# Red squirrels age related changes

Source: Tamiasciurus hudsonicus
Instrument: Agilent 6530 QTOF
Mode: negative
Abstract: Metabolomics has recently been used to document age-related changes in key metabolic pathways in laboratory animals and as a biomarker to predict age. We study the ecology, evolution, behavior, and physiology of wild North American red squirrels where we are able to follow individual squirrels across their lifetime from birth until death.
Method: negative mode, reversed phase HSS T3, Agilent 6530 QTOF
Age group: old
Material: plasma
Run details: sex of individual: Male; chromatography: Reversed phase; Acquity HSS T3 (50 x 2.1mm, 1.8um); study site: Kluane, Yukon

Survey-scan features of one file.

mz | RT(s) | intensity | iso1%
603.175 | 592 | 2.4e3 | -
207.836 | 593 | 2.4e3 | -
145.087 | 594 | 1.7e3 | -
477.177 | 595 | 8.7e3 | 28
179.056 | 595 | 2.1e3 | -
241.066 | 596 | 2.0e3 | -
415.187 | 597 | 1.9e3 | 32
593.222 | 599 | 2.4e3 | 29
489.141 | 600 | 4.6e3 | 30
543.243 | 602 | 2.0e3 | 24
341.125 | 604 | 3.3e3 | 23
513.270 | 606 | 9.8e3 | 30
335.207 | 606 | 5.9e3 | 18
325.178 | 606 | 4.7e3 | 16
591.208 | 607 | 1.9e3 | 36
539.213 | 608 | 4.4e3 | 37
521.203 | 608 | 2.1e3 | 31
583.273 | 610 | 2.0e3 | 38
189.113 | 612 | 2.9e3 | 15
223.100 | 612 | 2.3e3 | -
349.151 | 612 | 4.5e3 | 24
345.152 | 612 | 1.6e3 | -
359.135 | 614 | 2.5e3 | -
477.177 | 614 | 7.3e3 | 30
231.033 | 615 | 1.1e4 | -
445.191 | 615 | 3.0e3 | -
153.055 | 616 | 2.3e3 | -
415.073 | 616 | 4.1e3 | 22
218.122 | 616 | 2.1e3 | -
499.253 | 617 | 1.7e3 | -
303.101 | 618 | 3.9e3 | -
145.087 | 619 | 9.6e3 | 11
629.191 | 619 | 1.7e3 | 41
413.105 | 620 | 2.0e3 | 22
291.090 | 620 | 1.6e3 | -
239.095 | 621 | 2.0e3 | -
529.264 | 621 | 3.6e3 | -
543.245 | 622 | 3.2e3 | -
589.196 | 622 | 5.6e3 | 35
628.801 | 622 | 1.9e3 | 77
335.206 | 622 | 1.8e3 | -
583.272 | 623 | 2.3e3 | 36
401.178 | 623 | 2.0e3 | -
186.113 | 624 | 4.0e3 | -
777.250 | 624 | 2.3e3 | 30
243.124 | 624 | 2.1e3 | -
449.147 | 626 | 3.5e3 | 33
541.230 | 627 | 3.0e3 | 29
413.173 | 629 | 4.3e3 | 28
503.156 | 629 | 1.8e3 | 27
245.139 | 629 | 1.7e3 | -
423.202 | 630 | 2.7e3 | 37
187.097 | 630 | 2.4e3 | -
262.572 | 630 | 2.4e3 | -
511.252 | 630 | 2.2e3 | 34
164.927 | 630 | 1.8e3 | -
377.071 | 631 | 4.6e3 | 23
605.191 | 632 | 2.9e3 | 36
153.056 | 633 | 4.5e3 | 15
262.071 | 634 | 8.2e3 | 19
530.734 | 634 | 2.3e3 | 56
302.093 | 634 | 1.8e3 | 31
190.928 | 634 | 1.7e3 | -
197.081 | 635 | 2.0e3 | -
233.064 | 636 | 2.1e3 | 18
339.204 | 636 | 5.5e3 | 23
186.113 | 638 | 5.4e3 | 12
247.023 | 638 | 3.1e3 | -
236.994 | 638 | 2.3e3 | -
203.128 | 638 | 4.5e3 | 14
545.260 | 638 | 1.7e3 | 27
523.219 | 640 | 1.0e4 | 32
541.134 | 642 | 9.8e3 | 28
969.280 | 642 | 2.8e3 | 51
557.103 | 642 | 2.0e3 | 49
495.129 | 642 | 7.5e3 | 28
947.298 | 642 | 6.9e3 | 52
628.243 | 642 | 6.5e3 | 34
361.151 | 642 | 2.8e3 | -
563.113 | 642 | 2.2e3 | 31
557.109 | 642 | 2.0e3 | 49
531.105 | 643 | 5.6e3 | 34
255.822 | 643 | 2.9e3 | -
310.108 | 643 | 3.6e3 | -
587.181 | 646 | 7.3e3 | 28
593.222 | 646 | 3.5e3 | 29
607.207 | 646 | 1.0e4 | 31
303.101 | 646 | 2.1e3 | 30
415.190 | 646 | 2.0e3 | -
179.056 | 647 | 2.0e3 | -
205.839 | 648 | 2.9e3 | -
189.113 | 648 | 3.4e3 | -
257.819 | 648 | 2.8e3 | -
487.306 | 649 | 1.8e3 | 29
511.254 | 649 | 5.2e3 | 31
644.206 | 650 | 5.4e3 | 75
294.095 | 651 | 3.6e3 | 33
611.180 | 651 | 3.5e3 | 36
557.135 | 652 | 1.7e3 | 41
363.179 | 653 | 1.8e3 | 37
